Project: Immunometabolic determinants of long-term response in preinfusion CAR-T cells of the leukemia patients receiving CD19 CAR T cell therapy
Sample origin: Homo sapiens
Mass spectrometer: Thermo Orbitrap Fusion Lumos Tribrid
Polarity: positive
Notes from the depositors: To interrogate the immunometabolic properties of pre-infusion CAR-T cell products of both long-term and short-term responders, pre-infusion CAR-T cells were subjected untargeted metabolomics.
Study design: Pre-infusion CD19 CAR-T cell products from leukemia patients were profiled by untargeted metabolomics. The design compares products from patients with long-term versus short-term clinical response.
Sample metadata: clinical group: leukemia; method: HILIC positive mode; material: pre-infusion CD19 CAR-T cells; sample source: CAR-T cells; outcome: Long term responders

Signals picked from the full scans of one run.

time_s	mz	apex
380	501.1986	1.2e5
380	97.0647	1.2e5
380	431.1642	1.1e5
380	251.9697	1.1e5
380	266.1728	1.0e5
380	276.9898	4.5e5
380	288.0875	3.1e5
380	100.0757	2.4e5
380	429.0679	2.4e5
380	559.1065	2.3e5
380	123.0804	1.9e5
380	255.0080	1.3e5
380	329.1572	1.2e5
380	392.0878	1.1e5
380	145.1084	1.0e5
380	288.2534	9.5e4
381	83.0603	6.6e5
381	196.0459	4.2e5
381	210.0737	3.8e5
381	386.1242	3.2e5
381	348.1240	1.8e5
381	282.0269	1.8e5
381	473.0315	1.8e5
381	370.1058	1.6e5
381	457.1614	1.5e5
381	589.1327	1.4e5
381	567.1507	1.3e5
381	331.0244	1.1e5
381	213.0231	1.1e5
381	315.0872	1.0e5
381	224.0950	1.0e5
381	393.0912	1.1e6
381	122.0713	1.0e6
381	140.0682	1.0e6
381	205.0682	8.9e5
381	415.0732	7.7e5
381	100.0869	6.8e5
381	430.1617	5.5e5
381	428.0976	5.5e5
381	144.0478	4.7e5
381	384.1338	3.9e5
381	81.0447	3.0e5
381	145.0972	2.3e5
381	379.1283	1.4e5
381	278.9869	1.4e5
381	611.1148	1.2e5
381	218.0278	1.1e5
382	106.0862	6.1e5
382	406.1157	5.7e5
382	581.0884	1.9e5
382	220.1808	1.4e5
382	486.0562	1.4e5
382	186.1602	9.8e4
382	537.1248	9.2e4
382	385.0468	1.0e6
382	140.1182	5.9e5
382	112.0617	2.8e5
384	398.0712	4.5e5
384	376.0893	2.6e5
384	414.1348	1.8e5
384	304.0090	1.5e5
384	224.1986	1.1e5
384	354.1074	1.1e5
384	217.1047	3.3e5
385	301.0344	2.5e5
385	347.9730	1.2e5
386	351.0016	1.2e5
386	232.0558	8.0e5
386	244.9541	1.1e5
386	280.9543	1.1e5
386	374.9918	1.0e5
387	214.0451	8.0e5
387	83.0603	7.0e5
387	262.9816	2.3e5
387	331.9810	1.3e5
387	295.0514	1.2e5
387	128.9535	1.0e5
387	170.0811	7.2e5
387	441.1222	3.0e5
387	314.0589	2.4e5
387	344.9846	1.1e5
388	181.0285	4.6e5
388	106.0862	4.6e5
388	290.0144	3.5e5
388	317.0334	3.4e5
388	419.1403	2.4e5
388	180.9785	2.4e5
388	268.0324	2.0e5
388	165.0509	1.3e5
388	292.0114	1.2e5
388	199.0012	8.7e5
388	140.0018	6.3e5
388	98.0712	2.8e5
388	167.0485	2.7e5
388	157.9746	1.8e5
388	200.0231	1.2e5
388	189.0305	9.8e4
389	158.0124	1.9e5
389	139.9878	1.5e5
389	305.9884	1.3e5
389	248.0296	2.9e5
389	235.0052	1.7e5
389	96.9217	1.5e5
389	330.0327	1.0e5
390	157.0971	3.6e5
390	213.0232	3.1e5
390	182.9969	1.6e5
390	84.9112	1.1e5
390	202.9692	5.0e5
390	250.9791	3.4e5
390	284.9724	2.9e5
390	120.9662	2.4e5
390	346.0066	1.7e5
390	296.9279	1.3e5
390	278.9536	1.2e5
390	274.9208	9.3e4
391	292.8760	2.3e5
391	348.9558	1.6e5
391	274.9098	1.4e5
391	294.8735	1.3e5
391	196.9524	1.0e5
391	348.8069	9.7e4
391	375.0984	9.0e5
391	264.0036	6.7e5
391	446.1356	5.2e5
391	398.9233	5.1e5
391	198.9708	4.6e5
391	496.9004	3.8e5
391	365.9205	1.9e5
391	386.8172	1.7e5
391	189.0524	1.6e5
391	304.0616	1.5e5
391	394.9046	1.4e5
391	230.9955	1.4e5
391	327.1207	1.3e5
391	357.1310	1.1e5
391	498.8985	1.0e5
391	400.9215	1.0e5
391	490.8272	1.0e5
391	446.7840	1.0e5
391	339.1204	9.3e4
392	392.9064	5.4e5
392	240.1724	3.7e5
392	594.8773	2.4e5
392	410.8793	2.0e5
392	320.9166	1.7e5
392	245.9929	1.2e5
392	206.9820	1.0e5
392	190.0033	9.4e4
393	228.9973	1.0e6
393	364.9300	6.2e5
393	361.9806	5.3e5
393	139.9146	3.5e5
393	268.9511	3.3e5
393	366.9278	2.3e5
393	243.0015	2.2e5
393	232.8110	2.1e5
393	700.7574	1.8e5
393	314.8983	1.8e5
393	557.9343	1.7e5
393	560.8839	1.7e5
393	490.8835	1.6e5
393	361.8851	1.5e5
393	433.8462	1.3e5
393	116.8908	1.3e5
393	778.7249	1.2e5
393	225.9701	1.1e5
393	606.7768	1.0e5
393	630.8222	9.7e5
393	178.2832	8.6e5
393	114.8928	8.1e5
393	434.8678	7.9e5
393	318.8787	7.3e5
393	504.8040	6.2e5
393	708.8279	6.1e5
393	290.8838	5.1e5
393	406.8271	5.1e5
393	372.8294	4.7e5
393	312.9023	4.3e5
393	602.7810	4.1e5
393	506.8015	4.0e5
393	140.9363	4.0e5
393	294.9296	4.0e5
393	604.7790	3.9e5
393	178.8735	3.7e5
393	728.7987	3.3e5
393	462.9070	3.0e5
393	237.8916	2.8e5
393	220.9016	2.7e5
393	165.9303	2.5e5
393	408.8248	2.5e5
393	312.8455	2.4e5
393	335.8687	2.2e5
393	83.2228	2.1e5
393	166.9507	1.9e5
393	374.8275	1.8e5
393	459.9578	1.8e5
393	210.8727	1.8e5
393	614.8482	1.8e5
393	484.7942	1.8e5
393	531.8235	1.7e5
393	83.2243	1.6e5
393	109.9167	1.5e5
393	516.8711	1.5e5
393	418.8940	1.4e5
393	655.9116	1.3e5
393	192.9664	1.3e5
393	514.8331	1.3e5
393	385.1624	1.2e5
393	472.8045	1.2e5
393	586.8073	1.2e5
393	122.9245	1.1e5
393	486.8378	1.1e5
393	666.7608	1.1e5
393	658.8610	1.1e5
393	508.7996	1.1e5
393	164.9351	1.1e5
393	174.8960	1.1e5
393	239.8897	1.1e5
393	488.8311	1.1e5
393	412.8759	1.0e5
393	202.0886	1.0e5
393	330.7883	1.0e5
393	377.0964	1.0e5
393	629.8004	9.4e4
393	96.9277	9.4e4
394	470.8065	2.5e5
394	320.8769	1.7e5
394	79.9896	1.6e5
394	233.0092	1.1e5
394	464.9044	1.1e5
394	152.9352	1.1e5
394	194.9457	9.6e4
394	94.9295	3.8e5
394	402.0982	2.6e5
394	212.8519	1.6e5
394	582.7704	1.1e5
394	447.1383	1.1e5
395	203.2232	1.3e5
395	242.0788	1.1e5
395	356.8553	1.1e5
395	544.7602	1.1e5
396	195.0531	5.0e5
396	233.0789	3.3e5
396	345.1310	1.6e5
396	205.0043	9.8e4
396	376.9315	1.5e5
397	202.9692	3.2e5
397	296.9282	1.2e5
397	87.0916	3.8e5
398	160.9013	2.2e5
398	284.9724	1.0e5
398	176.1394	1.3e5
399	194.8549	1.2e5
399	157.0971	1.0e6
399	106.0862	2.3e5
399	111.0916	1.1e5
400	121.0841	2.7e5
400	157.9746	2.0e5
400	194.1176	1.8e5
400	248.0297	1.7e5
401	140.0018	7.4e5
401	122.0811	5.1e5
401	97.0759	4.4e5
401	253.0853	1.0e5
401	80.1309	3.5e5
401	125.1074	2.9e5
401	96.9217	1.7e5
401	91.0501	1.1e5
402	87.0916	4.2e5
402	200.9967	4.0e5
402	90.0913	3.3e5
402	113.0709	2.8e5
402	200.0231	2.0e5
402	87.0440	1.4e5
402	175.0012	9.3e4
403	101.0709	3.1e5
403	96.0443	3.0e5
403	111.0552	2.1e5
403	139.9878	2.0e5
403	264.1595	1.3e5
403	158.1539	1.1e5
403	122.0964	7.8e5
403	324.1837	9.5e4
404	122.0812	5.8e5
404	97.0759	4.4e5
404	104.9923	4.3e5
404	210.9931	1.5e5
404	131.1623	9.8e4
404	115.0865	7.1e5
404	145.1336	2.2e5
404	202.0483	9.7e4
405	165.0509	1.7e5
405	83.0603	7.4e5
406	97.0760	4.6e5
406	95.0603	2.7e5
406	225.2075	2.9e5
406	158.0124	2.3e5
406	537.8788	1.7e5
406	162.9069	1.4e5
406	262.9815	1.2e5
406	128.9534	1.0e5
406	199.9991	9.7e4
407	181.0285	5.6e5
407	180.9785	2.0e5
407	268.9982	1.5e5
407	554.9053	1.3e5
407	154.0443	9.4e4
408	98.0712	2.2e5
408	430.1616	4.3e5
408	116.0703	4.1e5
408	79.1247	3.5e5
408	228.0198	2.4e5
408	328.0897	1.2e5
409	131.1178	1.1e6
409	359.1246	6.2e5
409	242.0774	4.0e5
409	252.0197	3.5e5
409	187.1442	3.3e5
409	244.9541	2.2e5
409	329.1675	2.0e5
409	244.0729	1.7e5
409	164.9300	1.3e5
409	337.1427	1.2e5
409	271.9730	1.2e5
409	281.0543	1.0e5
409	408.1797	9.4e4
409	83.0603	6.6e5
409	186.0744	4.8e5
409	334.1066	3.8e5
409	72.0807	2.2e5
409	217.0447	1.4e5
409	142.9481	1.2e5
409	187.0579	9.3e4
410	125.1303	9.0e5
410	122.0964	7.0e5
410	115.0865	6.6e5
410	87.0917	4.3e5
410	317.2117	2.6e5
410	107.9667	1.7e5
410	83.0682	1.6e5
410	399.2146	1.5e5
410	290.0143	1.3e5
410	295.0960	1.2e5
410	169.0940	1.1e5
410	81.1279	1.0e5
410	247.0939	9.9e4
410	79.1247	5.2e5
410	152.0706	1.7e5
410	136.0756	1.3e5
410	226.0453	1.1e5
410	177.0135	1.1e5
410	118.0651	1.0e5
411	170.0811	4.7e5
411	182.0813	3.9e5
411	214.0451	3.2e5
411	232.0557	3.2e5
411	501.1985	2.8e5
411	152.0473	2.5e5
411	205.0682	2.4e5
411	317.0334	1.6e5
411	123.0804	1.6e5
411	363.0898	1.0e5
411	165.0546	9.9e4
411	457.1611	9.3e4
412	274.0832	1.1e5
412	97.0647	9.3e4
412	104.0706	3.4e5
413	129.1022	3.5e5
413	70.0651	2.6e5
413	321.0583	2.5e5
413	210.0737	2.4e5
413	203.2198	1.9e5
413	363.0430	1.5e5
413	288.0874	1.4e5
413	282.1183	1.0e5
413	479.2166	1.0e5
413	148.0040	6.1e5
413	452.0809	4.2e5
413	357.0703	2.8e5
413	379.0522	2.7e5
413	98.0713	2.7e5
413	185.9599	2.1e5
413	300.1291	1.7e5
413	335.0884	1.5e5
413	295.0007	1.2e5
413	254.9635	1.0e5
414	316.9825	5.4e5
414	128.0177	1.6e5
414	227.9446	1.5e5
414	307.0311	1.2e5
414	112.0869	1.2e5
414	171.9816	1.1e5
414	217.1047	4.0e5
415	252.1035	1.0e6
415	242.0377	7.5e5
415	538.1637	1.9e5
415	329.1572	1.8e5
416	251.9889	9.3e5
416	415.9952	7.9e5
